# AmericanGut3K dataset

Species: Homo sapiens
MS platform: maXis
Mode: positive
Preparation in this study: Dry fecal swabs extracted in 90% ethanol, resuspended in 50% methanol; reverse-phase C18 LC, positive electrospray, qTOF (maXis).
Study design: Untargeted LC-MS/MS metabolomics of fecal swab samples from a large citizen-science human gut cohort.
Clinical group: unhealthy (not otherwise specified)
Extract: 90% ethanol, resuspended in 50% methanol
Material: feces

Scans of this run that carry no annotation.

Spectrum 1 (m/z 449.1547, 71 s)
128.045 (6.65); 204.087 (6.83); 220.118 (5.95); 221.832 (5.60); 222.006 (4.55); 225.086 (5.60); 229.056 (5.26); 230.048 (18.04); 242.100 (100.00); 243.105 (11.56); 276.975 (6.13); 299.077 (5.43); 338.076 (4.55); 387.143 (5.78); 389.105 (4.38); 391.136 (6.13); 428.170 (5.26); 447.304 (5.60)

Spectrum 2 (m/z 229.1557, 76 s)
111.991 (10.70); 129.050 (11.16); 130.999 (16.75); 146.057 (17.21); 163.932 (13.95); 163.966 (11.16); 170.071 (16.75); 173.076 (13.95); 181.948 (21.40); 201.124 (9.77); 204.971 (9.30); 212.090 (9.77); 229.153 (100.00)

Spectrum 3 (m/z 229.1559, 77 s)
119.946 (12.23); 128.951 (29.49); 141.960 (14.39); 163.942 (27.34); 164.901 (23.74); 166.085 (15.83); 173.079 (15.83); 181.952 (33.11); 186.954 (21.58); 204.964 (20.86); 229.153 (100.00)

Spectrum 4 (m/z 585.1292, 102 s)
163.049 (8.73); 193.017 (70.12); 194.018 (9.01); 211.030 (50.68); 221.011 (12.40); 257.037 (24.79); 273.009 (9.01); 275.048 (12.95); 303.100 (9.86); 312.039 (20.00); 321.037 (16.05); 323.015 (9.30); 368.111 (10.71); 389.066 (8.45); 403.074 (100.00); 406.078 (10.71); 420.105 (9.58); 421.079 (23.38)

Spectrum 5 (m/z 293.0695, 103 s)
121.065 (20.32); 123.043 (4.57); 124.045 (4.04); 129.022 (8.09); 137.059 (3.94); 137.137 (4.47); 138.026 (10.32); 147.045 (10.53); 180.041 (17.55); 193.016 (5.43); 193.034 (6.27); 202.041 (100.00); 211.027 (7.66); 211.049 (4.36); 218.106 (3.83); 229.043 (3.83); 243.041 (7.02); 257.038 (13.51)

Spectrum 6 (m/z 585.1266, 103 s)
188.069 (17.94); 193.017 (31.88); 195.017 (14.62); 211.028 (39.21); 239.022 (22.60); 257.035 (34.23); 321.055 (14.62); 346.097 (13.29); 356.928 (13.62); 357.057 (21.92); 377.068 (12.62); 385.060 (15.61); 403.021 (12.62); 403.069 (100.00); 403.170 (11.63); 404.071 (29.57); 421.085 (52.83); 558.013 (13.95)

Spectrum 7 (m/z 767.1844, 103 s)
175.008 (16.20); 193.019 (23.02); 211.026 (24.30); 221.021 (6.82); 227.033 (11.72); 239.021 (24.52); 257.030 (15.56); 275.048 (6.61); 357.065 (23.45); 385.057 (26.86); 403.071 (100.00); 404.073 (13.00); 417.041 (6.82); 421.082 (45.41); 535.974 (6.61); 585.127 (25.17); 586.106 (8.53); 586.150 (6.40)

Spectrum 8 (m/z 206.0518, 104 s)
115.050 (4.88); 119.065 (7.93); 120.010 (5.29); 142.020 (4.88); 142.065 (8.94); 144.045 (7.12); 144.080 (26.03); 146.061 (100.00); 147.065 (12.19); 155.063 (10.36); 181.951 (4.27); 187.012 (5.29); 188.071 (78.47); 206.051 (4.27)

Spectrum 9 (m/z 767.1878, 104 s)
193.018 (25.29); 195.020 (7.32); 211.029 (23.13); 221.018 (19.47); 239.022 (13.98); 257.036 (35.60); 275.044 (7.15); 358.061 (6.65); 385.066 (29.61); 386.065 (11.32); 403.073 (100.00); 404.077 (15.81); 405.080 (6.65); 421.087 (14.31); 422.092 (12.82); 500.943 (6.99); 585.127 (35.11); 586.121 (16.64)

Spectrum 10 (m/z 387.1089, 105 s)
132.900 (3.06); 138.026 (6.44); 146.061 (6.01); 147.041 (4.15); 165.058 (5.24); 173.099 (4.15); 180.052 (5.02); 183.042 (3.82); 188.072 (20.52); 190.053 (3.82); 193.019 (4.37); 193.220 (3.82); 202.038 (13.43); 204.031 (3.27); 205.048 (100.00); 205.101 (5.24); 206.051 (13.98); 290.095 (3.27)

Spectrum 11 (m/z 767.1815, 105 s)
136.080 (5.16); 175.009 (17.69); 193.018 (32.71); 211.031 (30.05); 213.050 (5.16); 223.041 (6.26); 257.036 (13.93); 279.123 (5.32); 292.130 (5.79); 339.066 (7.51); 357.068 (15.03); 385.063 (18.47); 403.070 (100.00); 404.076 (25.05); 406.076 (5.79); 421.081 (29.57); 585.126 (36.16); 586.138 (7.67)

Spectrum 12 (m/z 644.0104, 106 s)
133.031 (5.99); 137.072 (5.73); 175.125 (8.59); 205.093 (11.72); 239.945 (6.25); 299.055 (5.47); 313.188 (5.99); 364.043 (10.42); 371.093 (6.51); 428.039 (13.02); 505.906 (9.64); 518.207 (5.99); 524.995 (5.47); 556.106 (8.59); 563.333 (6.77); 588.258 (7.81); 602.181 (7.03); 644.010 (100.00)

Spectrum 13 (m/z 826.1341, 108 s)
132.082 (3.39); 188.072 (17.91); 205.098 (31.10); 206.101 (3.67); 243.942 (3.30); 269.935 (3.49); 287.949 (4.05); 289.944 (3.86); 316.975 (3.49); 463.002 (4.90); 540.010 (7.82); 621.967 (3.39); 622.026 (100.00); 623.037 (18.85); 624.020 (4.24); 644.016 (18.47); 645.018 (3.58); 688.106 (3.49)

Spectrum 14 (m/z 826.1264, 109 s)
99.925 (3.12); 146.061 (10.08); 188.075 (31.59); 189.079 (3.20); 205.099 (20.24); 241.952 (2.96); 243.941 (4.00); 245.937 (3.92); 331.970 (7.12); 477.984 (4.00); 540.004 (4.96); 556.001 (3.36); 622.028 (100.00); 622.987 (3.12); 623.027 (18.55); 624.032 (3.60); 644.013 (12.88); 645.008 (4.88)

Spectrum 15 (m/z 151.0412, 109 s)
84.959 (8.91); 103.052 (8.91); 105.035 (28.42); 106.015 (11.30); 106.037 (8.91); 116.965 (7.19); 120.018 (15.06); 120.052 (8.91); 125.034 (10.27); 129.021 (25.68); 133.029 (74.66); 135.156 (8.22); 135.993 (6.16); 138.026 (18.84); 140.039 (5.82); 147.035 (14.38); 151.039 (100.00)

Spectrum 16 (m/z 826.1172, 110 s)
147.068 (2.09); 183.089 (3.46); 188.071 (12.41); 189.077 (4.34); 205.098 (28.78); 206.101 (5.55); 287.947 (3.63); 289.951 (2.31); 309.953 (3.02); 327.985 (2.09); 393.978 (2.53); 455.994 (4.94); 540.000 (4.01); 550.089 (2.47); 558.023 (4.83); 622.027 (100.00); 623.036 (18.63); 644.008 (18.13)

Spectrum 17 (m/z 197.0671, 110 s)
99.063 (8.50); 136.044 (10.13); 140.046 (31.69); 158.051 (17.32); 162.050 (9.80); 168.008 (7.51); 169.035 (9.15); 179.078 (8.17); 179.107 (10.78); 182.082 (9.80); 197.071 (100.00)

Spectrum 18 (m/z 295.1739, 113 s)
84.083 (18.18); 120.080 (22.89); 121.036 (8.78); 124.042 (8.47); 128.068 (10.35); 164.088 (7.53); 171.116 (8.15); 187.150 (7.84); 206.100 (6.90); 215.076 (6.59); 225.018 (9.41); 225.894 (8.78); 227.110 (6.59); 252.168 (13.79); 257.134 (13.17); 258.141 (8.47); 276.156 (6.27); 295.175 (100.00)

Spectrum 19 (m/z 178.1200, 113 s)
103.040 (5.75); 119.051 (11.94); 140.003 (6.20); 150.024 (4.87); 153.980 (5.75); 159.962 (5.09); 160.032 (5.09); 168.009 (7.30); 178.123 (100.00)

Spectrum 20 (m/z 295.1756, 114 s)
84.082 (96.04); 120.089 (42.12); 121.026 (44.74); 129.039 (44.74); 136.074 (48.67); 151.085 (31.57); 187.088 (40.78); 192.059 (30.26); 192.101 (32.90); 201.010 (34.22); 206.114 (50.00); 220.100 (32.90); 231.112 (32.90); 252.167 (100.00); 253.163 (38.16); 257.142 (34.22); 270.056 (44.74); 293.166 (36.83)

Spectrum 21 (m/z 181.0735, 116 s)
93.071 (4.20); 97.970 (3.04); 109.065 (2.75); 113.965 (4.20); 121.105 (4.35); 123.044 (3.48); 124.050 (22.17); 125.054 (6.52); 136.072 (4.49); 139.963 (2.61); 140.961 (3.62); 141.960 (3.19); 157.969 (3.48); 159.010 (4.35); 159.968 (11.45); 160.059 (6.09); 170.943 (3.04); 181.072 (100.00)

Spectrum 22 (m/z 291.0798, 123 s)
84.085 (4.70); 86.099 (8.56); 101.058 (5.03); 122.095 (4.70); 132.071 (6.71); 139.051 (4.70); 154.997 (4.70); 165.055 (5.87); 181.032 (5.54); 195.056 (5.03); 195.979 (5.54); 203.087 (4.36); 229.159 (5.54); 231.082 (10.57); 232.088 (9.39); 259.126 (5.54); 281.037 (4.53); 289.090 (100.00)

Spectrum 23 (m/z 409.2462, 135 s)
120.069 (8.73); 126.055 (23.38); 130.068 (8.73); 146.081 (9.30); 182.056 (12.12); 215.053 (8.73); 215.139 (14.09); 216.146 (13.81); 241.036 (9.86); 293.090 (9.01); 312.196 (19.71); 326.083 (9.30); 340.103 (10.42); 341.117 (9.86); 387.960 (10.42); 393.183 (11.27); 407.189 (11.55); 409.241 (100.00)

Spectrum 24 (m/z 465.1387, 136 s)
160.073 (9.68); 179.085 (9.68); 187.082 (8.21); 223.189 (11.15); 227.106 (9.09); 233.152 (8.21); 243.126 (7.92); 268.154 (7.92); 279.100 (7.92); 305.140 (11.73); 322.134 (8.21); 336.170 (10.27); 385.155 (8.80); 388.067 (8.21); 388.132 (9.68); 446.269 (7.92); 463.229 (8.80); 465.138 (100.00)

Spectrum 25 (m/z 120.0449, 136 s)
92.050 (22.90); 120.045 (100.00)

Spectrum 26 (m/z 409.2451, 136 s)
84.084 (9.20); 161.084 (6.60); 165.079 (8.00); 166.086 (6.40); 195.116 (17.60); 213.093 (7.00); 215.141 (49.00); 226.052 (8.00); 276.169 (7.00); 312.190 (34.79); 314.203 (10.20); 384.248 (7.00); 384.977 (8.80); 389.040 (7.40); 407.158 (10.80); 407.250 (12.60); 407.289 (6.60); 409.246 (100.00)

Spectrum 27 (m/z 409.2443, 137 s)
116.070 (11.45); 151.038 (8.20); 167.117 (10.69); 175.109 (6.49); 212.967 (7.06); 215.142 (50.39); 216.143 (10.88); 242.095 (6.11); 247.020 (7.25); 247.107 (9.92); 261.162 (6.11); 309.056 (6.30); 312.190 (32.81); 359.254 (6.49); 371.177 (6.87); 380.040 (7.06); 407.220 (8.59); 409.242 (100.00)

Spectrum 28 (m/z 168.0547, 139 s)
84.958 (5.39); 86.955 (7.11); 117.039 (10.13); 121.875 (4.31); 125.988 (4.10); 126.045 (7.76); 130.965 (4.31); 139.055 (13.15); 140.030 (7.54); 144.116 (6.68); 148.057 (17.68); 151.049 (7.11); 155.045 (7.76); 168.054 (100.00)

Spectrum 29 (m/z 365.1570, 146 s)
81.074 (3.23); 86.097 (6.54); 101.063 (3.40); 130.094 (3.49); 167.103 (4.10); 181.136 (2.79); 218.065 (4.45); 222.140 (3.84); 305.166 (4.71); 307.206 (3.49); 317.221 (2.96); 330.050 (2.88); 331.160 (3.49); 346.169 (3.75); 363.127 (5.93); 363.164 (19.87); 363.270 (2.96); 365.157 (100.00)

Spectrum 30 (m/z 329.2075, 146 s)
89.060 (87.89); 90.062 (6.01); 107.071 (2.38); 133.086 (100.00); 134.090 (10.14); 135.093 (3.05); 177.113 (40.92); 178.117 (11.06); 195.122 (2.49); 221.137 (7.78); 239.146 (6.93); 240.154 (2.12); 283.176 (6.35); 284.182 (2.38); 311.171 (2.63); 327.202 (88.53); 329.203 (3.42)

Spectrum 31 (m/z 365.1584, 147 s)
305.158 (8.17); 363.163 (100.00); 365.160 (21.68)

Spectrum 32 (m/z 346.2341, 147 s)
89.060 (43.48); 90.064 (3.59); 107.071 (2.42); 133.087 (50.68); 134.090 (3.85); 177.113 (18.63); 178.116 (2.42); 221.138 (3.68); 239.149 (5.45); 283.176 (3.85); 327.201 (100.00); 328.205 (27.88); 329.208 (6.12); 344.227 (9.47)

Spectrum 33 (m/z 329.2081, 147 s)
87.045 (4.52); 89.060 (91.60); 90.063 (6.82); 99.046 (5.11); 107.070 (4.26); 133.086 (100.00); 134.090 (7.84); 177.112 (30.69); 178.117 (5.73); 179.118 (2.92); 195.121 (4.35); 221.140 (6.17); 239.150 (9.39); 283.178 (8.36); 327.201 (84.62)

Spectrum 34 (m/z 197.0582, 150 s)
124.030 (8.20); 126.043 (22.25); 133.035 (7.97); 139.054 (7.26); 139.071 (7.03); 146.041 (21.55); 150.977 (6.09); 151.032 (10.77); 165.054 (5.15); 168.054 (49.88); 171.208 (6.32); 171.801 (6.09); 172.031 (4.45); 172.137 (4.45); 174.971 (5.15); 176.170 (10.07); 177.995 (4.92); 197.058 (100.00)

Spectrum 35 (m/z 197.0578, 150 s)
108.035 (10.22); 118.068 (8.01); 125.023 (8.84); 126.048 (9.12); 133.023 (6.35); 139.051 (17.13); 140.050 (8.84); 150.097 (5.52); 152.022 (5.25); 155.044 (8.29); 155.976 (6.08); 159.052 (7.73); 163.029 (5.25); 168.054 (49.17); 173.091 (7.18); 177.011 (8.29); 177.062 (10.50); 197.060 (100.00)

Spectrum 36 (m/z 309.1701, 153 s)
114.096 (10.68); 116.074 (6.79); 120.048 (6.79); 120.077 (7.04); 132.052 (9.95); 133.101 (8.74); 134.098 (7.04); 149.038 (8.74); 154.064 (6.79); 212.986 (6.56); 229.075 (6.07); 235.173 (8.25); 262.142 (6.07); 287.140 (8.01); 289.164 (7.53); 291.091 (7.04); 307.115 (6.31); 309.168 (100.00)

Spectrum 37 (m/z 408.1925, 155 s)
349.183 (52.09); 350.188 (9.30); 408.193 (100.00)

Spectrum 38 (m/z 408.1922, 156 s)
349.184 (56.89); 350.185 (8.28); 408.193 (100.00)

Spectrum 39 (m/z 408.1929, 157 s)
251.101 (3.35); 349.184 (58.37); 350.185 (9.72); 408.193 (100.00)

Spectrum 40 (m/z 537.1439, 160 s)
159.013 (23.28); 177.024 (30.69); 195.034 (55.27); 196.036 (19.31); 205.014 (12.43); 224.038 (17.72); 232.039 (23.55); 241.039 (54.79); 242.036 (11.38); 325.077 (25.66); 353.074 (53.17); 371.083 (100.00); 372.084 (21.69); 389.093 (82.03); 390.099 (16.93); 428.756 (13.23); 495.284 (12.43); 496.289 (11.64)

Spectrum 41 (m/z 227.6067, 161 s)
100.991 (24.22); 139.055 (37.88); 145.017 (37.88); 145.105 (42.22); 150.092 (32.28); 161.070 (100.00); 163.029 (86.29); 180.107 (32.91); 181.036 (33.52); 183.080 (98.74); 189.046 (73.91); 191.108 (28.56); 199.053 (34.15); 205.095 (80.73); 207.054 (77.02); 208.097 (32.91); 209.029 (23.59); 209.118 (69.53)

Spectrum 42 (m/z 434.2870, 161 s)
89.060 (28.15); 133.086 (36.06); 134.090 (2.57); 177.112 (21.53); 221.138 (7.14); 265.165 (3.22); 309.191 (2.01); 327.203 (2.98); 371.228 (3.23); 415.254 (100.00); 416.257 (24.37); 417.259 (4.78); 432.280 (31.64)

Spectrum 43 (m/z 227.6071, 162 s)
119.009 (11.75); 145.112 (10.65); 148.058 (18.31); 160.056 (11.47); 161.068 (23.50); 163.030 (43.44); 180.104 (37.69); 181.040 (12.84); 183.081 (38.53); 184.083 (10.11); 189.045 (40.17); 205.092 (100.00); 206.094 (9.56); 207.055 (71.28); 208.099 (25.69); 209.116 (12.29); 218.098 (10.93); 225.102 (10.38)

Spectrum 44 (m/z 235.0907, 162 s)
97.993 (46.65); 103.076 (31.37); 124.989 (23.73); 138.036 (100.00); 141.017 (22.04); 147.041 (66.14); 160.045 (30.53); 161.064 (44.95); 179.004 (29.67); 183.063 (24.59); 183.081 (53.40); 191.072 (22.04); 196.083 (60.20); 205.023 (24.59); 205.092 (38.15); 206.056 (24.59); 207.064 (36.45); 221.075 (22.89)

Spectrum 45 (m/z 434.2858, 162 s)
87.045 (2.01); 89.060 (34.62); 90.064 (2.04); 133.086 (41.36); 134.091 (2.80); 177.112 (17.64); 221.139 (6.60); 265.168 (2.42); 283.174 (2.51); 327.202 (4.26); 371.226 (3.98); 415.255 (100.00); 416.258 (21.67); 417.261 (5.08); 432.280 (30.52)

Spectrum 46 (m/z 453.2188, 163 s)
393.211 (13.55); 394.212 (2.82); 451.215 (100.00); 453.219 (5.66)

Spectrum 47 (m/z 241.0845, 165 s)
100.991 (9.52); 123.022 (7.65); 130.047 (5.95); 134.013 (6.12); 139.052 (15.14); 146.042 (13.44); 148.061 (14.28); 159.052 (7.48); 161.032 (5.44); 161.065 (14.28); 168.054 (24.49); 177.040 (5.95); 181.066 (12.41); 190.073 (27.71); 191.078 (7.82); 203.073 (20.58); 212.082 (20.41); 241.085 (100.00)

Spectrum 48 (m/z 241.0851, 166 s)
124.071 (38.45); 126.043 (50.76); 131.069 (40.00); 133.020 (46.14); 139.055 (55.38); 153.027 (36.93); 159.046 (90.76); 160.053 (47.69); 161.034 (69.24); 161.063 (50.76); 181.180 (38.45); 182.977 (43.07); 183.079 (100.00); 187.008 (43.07); 203.081 (87.66); 207.050 (40.00); 212.084 (49.24); 225.120 (40.00)

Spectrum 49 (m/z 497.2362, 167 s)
105.071 (3.08); 213.094 (3.08); 213.121 (2.43); 225.094 (7.84); 265.092 (4.76); 276.974 (2.33); 330.128 (2.49); 350.174 (3.24); 421.212 (4.00); 452.256 (4.27); 453.264 (3.19); 466.276 (13.62); 467.263 (3.30); 477.279 (3.14); 478.274 (2.92); 494.292 (6.49); 495.295 (54.74); 497.236 (100.00)

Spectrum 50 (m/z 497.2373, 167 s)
437.238 (14.29); 438.242 (4.20); 495.241 (100.00); 497.238 (31.10)

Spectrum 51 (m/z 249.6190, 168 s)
139.054 (18.69); 145.016 (22.52); 155.116 (22.25); 161.066 (41.76); 163.028 (54.96); 181.039 (12.64); 183.077 (48.36); 189.045 (12.64); 196.084 (26.93); 202.097 (12.64); 205.093 (22.25); 206.095 (10.99); 207.055 (32.69); 209.106 (10.71); 221.071 (11.26); 225.091 (28.85); 227.104 (100.00); 233.070 (44.49)

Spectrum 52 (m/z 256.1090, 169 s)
99.082 (11.55); 126.044 (9.58); 146.044 (10.71); 147.040 (20.85); 148.058 (16.33); 155.049 (23.94); 168.054 (24.79); 169.050 (12.12); 177.039 (9.58); 181.068 (12.12); 183.080 (38.31); 193.074 (14.09); 205.014 (9.30); 205.092 (25.07); 227.100 (14.37); 233.070 (14.37); 235.064 (9.86); 256.109 (100.00)

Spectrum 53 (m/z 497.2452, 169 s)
437.236 (13.99); 438.238 (3.19); 495.242 (100.00); 497.245 (5.97)

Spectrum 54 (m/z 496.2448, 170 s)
155.118 (3.07); 265.087 (3.30); 437.237 (60.72); 438.240 (13.87); 493.285 (7.79); 494.284 (7.52); 496.244 (100.00)

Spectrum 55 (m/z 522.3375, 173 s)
87.044 (2.10); 89.060 (34.59); 131.070 (2.18); 133.086 (38.01); 134.090 (2.82); 177.113 (21.39); 221.139 (6.43); 265.164 (3.48); 309.192 (3.07); 415.255 (2.27); 459.280 (2.71); 503.306 (100.00); 504.310 (25.51); 505.311 (5.31); 520.333 (95.85); 522.338 (5.43)

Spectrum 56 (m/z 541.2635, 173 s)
206.082 (2.80); 481.263 (16.21); 482.263 (2.62); 539.268 (100.00); 541.264 (60.69)

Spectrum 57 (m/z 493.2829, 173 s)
100.079 (4.54); 129.137 (4.21); 155.119 (17.18); 212.183 (4.04); 225.090 (9.81); 229.200 (5.65); 251.071 (16.63); 252.074 (3.44); 253.085 (4.76); 265.087 (20.83); 266.089 (5.87); 285.023 (3.99); 322.148 (3.93); 419.197 (4.49); 452.255 (3.49); 466.270 (10.58); 478.270 (10.30); 493.280 (100.00)

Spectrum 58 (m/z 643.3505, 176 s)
110.072 (2.01); 134.109 (2.20); 145.105 (2.07); 149.172 (2.20); 164.116 (2.01); 217.121 (2.26); 227.118 (3.08); 334.710 (2.58); 370.200 (2.01); 380.199 (2.07); 393.209 (2.95); 459.205 (2.01); 559.152 (2.07); 623.359 (2.32); 631.785 (2.58); 641.008 (4.14); 641.372 (2.14); 643.351 (100.00)

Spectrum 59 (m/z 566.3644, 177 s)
87.045 (2.48); 89.060 (31.10); 133.087 (31.71); 177.113 (13.87); 221.139 (4.15); 265.165 (2.70); 503.306 (2.11); 547.333 (63.77); 548.335 (17.75); 549.337 (3.07); 564.360 (100.00); 566.364 (5.65)

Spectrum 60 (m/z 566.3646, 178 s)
87.044 (2.13); 89.060 (26.27); 133.087 (31.49); 134.090 (2.01); 177.113 (12.13); 221.139 (4.53); 265.165 (3.17); 309.192 (2.02); 547.333 (65.43); 548.337 (17.65); 549.338 (3.33); 564.359 (100.00); 566.366 (6.02)

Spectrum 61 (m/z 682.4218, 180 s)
83.049 (10.10); 84.892 (7.63); 89.061 (63.09); 127.078 (7.21); 133.086 (72.56); 136.010 (7.63); 163.099 (8.87); 175.092 (8.45); 177.108 (14.43); 192.111 (7.21); 303.192 (7.21); 400.663 (8.04); 441.729 (7.21); 462.101 (8.04); 665.393 (60.40); 666.398 (22.47); 667.386 (7.84); 682.415 (100.00)

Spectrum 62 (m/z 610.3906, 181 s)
87.044 (3.13); 89.060 (32.69); 131.070 (2.34); 133.087 (32.71); 134.089 (2.64); 177.113 (10.70); 221.140 (2.67); 591.359 (45.46); 592.362 (12.18); 593.364 (4.15); 608.386 (100.00); 610.395 (5.93)

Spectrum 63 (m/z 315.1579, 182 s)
89.059 (8.87); 133.089 (2.92); 144.078 (5.52); 145.020 (5.03); 166.094 (5.71); 177.112 (5.83); 181.034 (2.98); 187.126 (3.29); 189.041 (3.10); 207.056 (15.82); 233.069 (4.28); 240.113 (7.51); 251.080 (5.83); 271.134 (3.04); 277.102 (5.89); 293.145 (10.05); 307.683 (4.47); 315.157 (100.00)

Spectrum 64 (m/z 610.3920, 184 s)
87.043 (2.59); 89.060 (45.75); 90.065 (2.15); 131.071 (2.44); 133.087 (40.87); 134.092 (2.60); 177.113 (10.28); 178.118 (2.62); 221.141 (5.73); 309.192 (2.00); 591.359 (49.12); 592.364 (12.99); 593.359 (3.12); 608.385 (100.00); 610.390 (9.33)

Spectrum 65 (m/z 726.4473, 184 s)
89.061 (41.38); 101.059 (7.57); 131.069 (6.23); 133.087 (43.82); 134.086 (5.86); 177.112 (7.08); 193.102 (4.64); 205.122 (6.84); 239.158 (8.54); 266.150 (5.86); 269.127 (5.25); 301.263 (5.37); 337.188 (4.88); 415.148 (4.52); 709.422 (42.24); 710.426 (7.45); 711.438 (8.42); 726.446 (100.00)

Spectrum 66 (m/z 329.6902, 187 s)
89.061 (100.00); 133.087 (49.93); 135.045 (6.35); 141.096 (7.26); 144.078 (67.58); 146.040 (5.32); 159.040 (10.25); 166.090 (59.42); 177.113 (33.33); 188.103 (32.03); 203.073 (5.45); 210.117 (11.02); 221.139 (7.39); 225.088 (8.30); 241.113 (5.32); 251.153 (7.39); 291.904 (6.35); 309.187 (7.26)

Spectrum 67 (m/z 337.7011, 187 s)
89.060 (100.00); 133.086 (14.97); 144.079 (24.06); 166.091 (28.51); 177.108 (11.31); 183.076 (13.54); 188.104 (31.22); 189.046 (15.93); 210.121 (24.54); 221.136 (17.84); 232.129 (11.63); 240.118 (15.93); 251.081 (11.63); 277.097 (20.22); 315.159 (20.55); 315.659 (17.36); 329.185 (19.58); 329.691 (10.19)

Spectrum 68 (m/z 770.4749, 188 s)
89.061 (35.96); 107.051 (9.11); 133.087 (65.77); 145.087 (16.02); 177.113 (36.45); 247.130 (10.59); 248.104 (9.61); 248.137 (9.61); 251.079 (9.11); 449.143 (9.36); 533.323 (10.59); 550.873 (13.31); 563.342 (9.61); 586.366 (10.59); 591.379 (11.58); 704.699 (11.58); 753.436 (27.83); 770.476 (100.00)

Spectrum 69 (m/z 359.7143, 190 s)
89.060 (100.00); 90.065 (15.37); 117.091 (8.69); 133.087 (54.66); 144.078 (44.34); 163.031 (10.46); 166.092 (75.54); 174.073 (8.94); 177.114 (16.12); 188.107 (56.94); 207.051 (10.33); 210.118 (17.38); 232.134 (16.62); 233.074 (21.41); 240.113 (11.34); 251.083 (11.84); 337.169 (13.97); 351.205 (42.06)

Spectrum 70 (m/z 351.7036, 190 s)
89.060 (100.00); 133.086 (38.65); 134.086 (4.97); 144.078 (53.03); 147.024 (4.21); 166.091 (50.63); 175.094 (12.40); 177.114 (33.81); 178.116 (5.51); 188.104 (25.56); 210.117 (24.63); 221.141 (13.09); 222.146 (5.51); 232.132 (12.93); 283.177 (6.81); 287.153 (6.58); 293.139 (4.28); 335.140 (5.36)

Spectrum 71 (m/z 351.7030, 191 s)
89.060 (100.00); 90.063 (8.53); 103.077 (5.56); 133.086 (60.69); 134.088 (6.71); 144.078 (66.46); 159.088 (5.66); 166.091 (52.25); 177.112 (19.27); 188.104 (37.21); 210.118 (13.90); 221.136 (7.19); 232.131 (6.42); 254.149 (4.89); 283.164 (4.70); 309.186 (5.18); 340.715 (5.66); 351.700 (5.08)

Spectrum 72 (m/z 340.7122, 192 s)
80.056 (19.41); 89.060 (100.00); 90.064 (7.10); 95.052 (4.13); 95.089 (3.55); 102.068 (7.84); 124.083 (10.49); 133.086 (78.47); 134.089 (6.69); 137.059 (4.46); 146.096 (11.40); 155.097 (18.82); 164.107 (7.10); 168.104 (5.62); 177.113 (41.28); 199.126 (8.17); 221.141 (8.67); 339.178 (5.29)

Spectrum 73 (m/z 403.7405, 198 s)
89.060 (100.00); 103.038 (9.11); 133.087 (81.45); 134.090 (7.89); 144.076 (34.52); 166.092 (38.40); 177.111 (32.93); 188.104 (52.25); 210.116 (34.47); 221.140 (15.23); 232.132 (21.15); 254.145 (17.96); 351.202 (11.08); 384.232 (13.54); 384.739 (11.83); 393.250 (9.80); 395.227 (52.29); 395.732 (21.74)

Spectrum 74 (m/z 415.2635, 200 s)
89.060 (100.00); 124.080 (10.55); 133.086 (87.55); 134.090 (8.80); 144.078 (17.96); 155.099 (13.11); 166.091 (14.18); 177.113 (63.96); 188.102 (14.45); 199.128 (18.51); 210.115 (7.41); 221.141 (25.73); 243.150 (16.26); 265.163 (10.02); 406.249 (17.29); 406.753 (8.35); 413.211 (24.51); 413.713 (8.13)
